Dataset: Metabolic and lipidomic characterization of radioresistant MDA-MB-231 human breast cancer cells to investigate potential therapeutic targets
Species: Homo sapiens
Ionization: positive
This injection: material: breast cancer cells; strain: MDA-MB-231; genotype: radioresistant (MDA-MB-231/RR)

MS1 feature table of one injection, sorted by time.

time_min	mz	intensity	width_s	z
0.73	814.7	3.5e4	7	-
0.73	832.7	3.1e4	7	1
0.73	641.0	3.0e4	2	-
0.73	790.3	2.6e4	9	-
0.73	630.9	2.2e4	5	-
0.74	1037.7	2.5e4	5	-
0.74	1008.6	2.2e4	2	-
0.74	734.8	2.0e4	1	-
0.74	1039.9	1.9e4	1	-
0.74	532.2	2.9e4	5	-
0.74	797.2	2.4e4	8	-
0.74	632.8	2.2e4	9	-
0.74	1032.2	2.0e4	2	-
0.74	784.4	3.1e4	4	-
0.74	796.7	2.6e4	5	-
0.74	583.0	2.2e4	6	-
0.74	810.4	2.2e4	5	1
0.74	813.6	2.1e4	3	-
0.74	643.0	2.0e4	7	1
0.74	596.9	1.9e4	9	-
0.74	719.6	1.9e4	2	-
0.74	818.2	3.9e4	4	-
0.74	895.8	3.5e4	8	-
0.74	789.6	3.0e4	1	-
0.74	593.8	3.0e4	8	-
0.74	808.5	2.9e4	10	-
0.74	625.4	2.7e4	8	-
0.74	830.5	2.2e4	2	-
0.74	707.6	1.9e4	5	-
0.74	576.2	3.0e4	3	-
0.74	677.0	2.5e4	4	-
0.74	622.4	2.5e4	5	-
0.74	627.7	2.1e4	1	-
0.74	676.0	2.0e4	2	-
0.75	594.3	3.4e4	7	-
0.75	985.2	3.3e4	3	-
0.75	820.6	3.1e4	6	-
0.75	774.3	2.8e4	5	-
0.75	824.3	2.3e4	6	1
0.75	630.9	2.2e4	5	-
0.75	508.6	2.2e4	4	-
0.75	780.6	1.9e4	3	-
0.75	608.0	3.4e4	1	-
0.75	830.8	3.1e4	3	-
0.75	733.4	2.5e4	4	-
0.75	640.2	2.3e4	5	-
0.75	564.0	2.0e4	8	-
0.75	1033.2	1.9e4	6	-
0.75	615.1	3.5e4	7	-
0.75	808.4	2.7e4	4	1
0.75	897.0	2.3e4	3	-
0.75	897.3	1.9e4	2	-
0.75	593.0	3.9e4	5	-
0.75	1034.6	3.4e4	1	-
0.75	1041.7	2.1e4	7	-
0.75	748.3	2.1e4	8	-
0.75	1020.0	2.0e4	4	-
0.75	827.7	2.0e4	2	-
0.76	609.8	3.6e4	4	-
0.76	758.0	3.0e4	7	-
0.76	797.6	2.3e4	2	-
0.76	795.4	2.0e4	7	-
0.76	623.8	1.9e4	2	-
0.76	704.7	3.0e4	2	-
0.76	789.6	2.8e4	3	-
0.76	643.2	2.0e4	1	1
0.76	721.5	2.7e4	7	-
0.76	795.8	2.6e4	8	-
0.76	1054.3	2.0e4	5	-
0.76	805.2	3.3e4	10	-
0.76	833.6	2.7e4	7	-
0.76	537.2	2.0e4	11	-
0.76	688.4	2.0e4	0	-
0.76	986.4	2.0e4	3	-
0.76	614.1	1.9e4	4	-
0.77	579.0	3.8e4	10	-
0.77	734.5	2.8e4	7	-
0.77	579.7	2.5e4	3	-
0.77	821.3	2.2e4	4	-
0.77	624.0	2.2e4	1	-
0.77	811.2	2.1e4	5	-
0.77	640.3	2.1e4	1	-
0.77	730.5	2.0e4	4	-
0.77	842.9	1.9e4	1	-
0.77	1082.9	1.9e4	1	-
0.77	592.9	3.9e4	5	-
0.77	746.5	2.7e4	2	-
0.77	835.7	2.1e4	3	-
0.77	606.5	1.9e4	3	-
0.77	785.7	3.3e4	3	-
0.77	593.8	3.0e4	8	-
0.77	816.5	2.9e4	2	-
0.77	615.9	2.1e4	4	-
0.77	577.5	2.8e4	10	-
0.77	688.0	2.2e4	10	-
0.77	701.6	2.1e4	3	-
0.77	844.1	2.0e4	5	-
0.77	643.1	1.9e4	1	1
0.77	720.3	3.9e4	7	-
0.77	532.1	3.4e4	5	-
